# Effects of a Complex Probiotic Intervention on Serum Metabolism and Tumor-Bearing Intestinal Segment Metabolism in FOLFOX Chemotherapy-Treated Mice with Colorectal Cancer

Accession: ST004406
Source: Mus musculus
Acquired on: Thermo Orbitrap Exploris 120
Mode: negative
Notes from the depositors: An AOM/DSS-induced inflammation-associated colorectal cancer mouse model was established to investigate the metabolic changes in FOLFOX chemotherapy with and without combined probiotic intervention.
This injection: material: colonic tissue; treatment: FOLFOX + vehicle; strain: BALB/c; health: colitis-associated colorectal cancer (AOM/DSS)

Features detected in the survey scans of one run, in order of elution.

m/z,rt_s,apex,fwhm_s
241.011,227,9.7e5,3
266.004,227,7.1e5,6
332.033,227,5.8e5,5
404.103,227,3.5e5,5
310.101,227,2.9e5,4
463.034,227,1.9e5,5
447.060,227,1.8e5,5
457.021,227,1.7e5,5
236.004,227,4.1e5,26
338.047,227,3.5e5,5
348.007,227,2.3e5,5
414.035,227,2.3e5,5
335.007,227,1.6e5,7
354.020,227,1.4e5,5
372.025,227,1.2e5,8
380.058,228,1.7e5,6
430.009,228,1.2e5,5
274.176,228,1.2e5,3
301.064,229,6.1e5,4
388.108,229,3.0e5,3
323.046,229,3.0e5,3
307.078,229,2.9e5,4
203.030,229,2.3e5,3
345.028,229,2.0e5,3
329.060,229,1.9e5,3
302.048,229,1.3e5,4
361.002,229,1.3e5,3
325.113,229,1.3e5,3
351.042,229,1.2e5,4
339.020,229,1.2e5,4
217.007,229,8.5e5,5
236.987,229,5.4e5,6
287.049,229,4.7e5,4
355.040,229,3.8e5,2
71.014,229,3.5e5,6
154.012,229,3.0e5,8
288.033,229,2.7e5,4
309.030,229,1.8e5,5
236.014,230,1.1e6,7
217.991,230,7.8e5,8
382.099,230,7.2e5,3
251.988,230,4.2e5,8
318.017,230,4.1e5,8
214.033,230,2.7e5,7
400.020,230,1.9e5,6
238.988,230,1.9e5,6
331.012,230,1.4e5,4
358.012,230,1.2e5,4
252.972,230,1.2e5,9
223.019,231,4.2e5,14
236.998,231,2.9e5,8
387.025,231,2.7e5,13
345.014,231,2.3e5,13
333.991,231,2.1e5,7
328.983,231,1.4e5,12
320.993,231,1.2e5,9
230.039,232,3.2e5,11
246.980,232,2.1e5,14
181.009,232,2.0e5,14
160.061,232,1.4e5,4
147.946,232,1.2e5,97
217.082,232,2.6e5,3
263.012,232,1.7e5,14
264.108,232,1.6e5,4
360.988,232,1.3e5,13
305.022,233,4.3e5,14
239.039,233,2.6e5,12
346.055,233,2.5e5,5
402.998,233,1.5e5,11
463.009,233,1.4e5,12
198.017,234,2.6e5,3
365.030,234,2.0e5,14
344.957,234,1.7e5,13
328.057,234,1.6e5,11
234.871,234,1.2e5,7
240.870,234,1.9e5,5
238.869,234,1.5e5,6
282.957,234,1.4e5,13
202.026,234,1.4e5,41
237.870,234,1.2e5,6
233.077,235,4.5e5,4
381.007,235,2.1e5,13
274.104,235,1.7e5,4
255.059,235,1.2e5,3
226.996,236,7.8e5,8
239.114,236,2.3e5,4
258.037,236,1.5e5,4
308.998,236,1.4e5,5
306.075,237,5.8e5,37
353.076,237,4.7e5,4
307.114,237,3.1e5,4
375.058,237,1.7e5,3
219.062,237,1.5e5,3
323.027,237,1.4e5,6
320.055,237,1.2e5,9
321.086,237,1.0e6,5
257.006,237,5.5e5,11
343.068,237,3.3e5,5
203.023,237,1.8e5,41
217.002,238,9.8e5,43
143.991,238,6.7e5,13
154.062,238,6.4e5,14
172.957,238,3.3e5,11
313.930,238,3.2e5,7
299.005,238,2.6e5,14
278.000,238,2.0e5,9
162.939,238,1.2e5,13
201.025,239,1.2e6,42
235.953,239,9.6e5,9
203.067,239,4.8e5,3
154.947,239,2.7e5,11
225.049,239,1.5e5,4
236.952,239,1.3e5,10
225.099,239,3.7e5,3
188.019,239,2.3e5,2
260.088,239,2.1e5,6
130.014,239,1.6e5,5
282.947,240,4.2e5,5
298.921,240,3.6e5,5
537.095,240,2.4e5,4
276.930,240,1.8e5,29
174.004,240,1.3e5,4
314.964,241,1.4e6,4
336.857,241,1.3e6,3
98.956,241,1.1e6,3
200.944,241,8.5e5,5
313.003,241,6.8e5,4
232.883,241,6.3e5,3
238.891,241,6.1e5,3
354.973,241,5.7e5,3
312.855,241,5.4e5,4
272.882,241,5.1e5,27
563.122,241,4.7e5,4
260.873,241,4.6e5,3
181.937,241,4.4e5,4
269.942,241,4.3e5,4
178.963,241,4.0e5,4
177.003,241,4.0e5,4
118.942,241,3.8e5,4
253.913,241,3.6e5,2
313.968,241,3.4e5,4
348.915,241,3.4e5,4
276.846,241,3.3e5,4
309.855,241,3.3e5,4
310.854,241,3.1e5,4
218.904,241,2.8e5,3
294.992,241,2.5e5,3
306.856,241,2.5e5,3
314.946,241,2.4e5,3
218.944,241,2.4e5,3
312.985,241,2.3e5,27
254.864,241,2.2e5,3
419.053,241,2.1e5,4
308.854,241,1.8e5,3
178.950,241,1.7e5,4
271.938,241,1.6e5,5
404.043,241,1.6e5,4
392.923,241,1.6e5,2
116.982,241,1.6e5,4
251.979,241,1.5e5,4
260.953,241,1.5e5,4
342.875,241,1.4e5,4
328.885,241,1.3e5,2
358.850,241,1.3e5,4
313.949,241,1.3e5,3
330.969,242,4.2e5,3
210.910,242,3.0e5,4
196.894,242,2.9e5,4
352.044,242,2.5e5,3
372.070,242,2.4e5,2
208.937,242,2.4e5,4
312.007,242,1.9e5,4
288.887,242,1.8e5,3
350.882,242,1.5e5,4
367.925,242,1.4e5,4
279.034,242,1.2e5,5
347.919,242,1.2e5,4
236.987,242,1.3e6,8
274.104,242,6.0e5,4
158.993,242,4.1e5,15
337.033,242,3.8e5,3
189.051,242,3.6e5,3
235.991,242,3.6e5,7
242.936,242,2.4e5,3
195.905,242,2.3e5,28
266.939,242,2.0e5,6
305.044,242,1.8e5,14
424.048,242,1.7e5,4
200.980,242,1.5e5,4
230.934,242,1.5e5,4
327.000,242,1.3e5,9
296.085,242,1.2e5,3
153.991,244,5.8e5,4
192.988,244,3.4e5,6
188.962,244,1.8e5,6
296.973,244,1.7e5,5
312.946,244,1.5e5,6
78.959,244,1.4e6,9
85.029,244,5.9e5,4
111.008,244,5.4e5,4
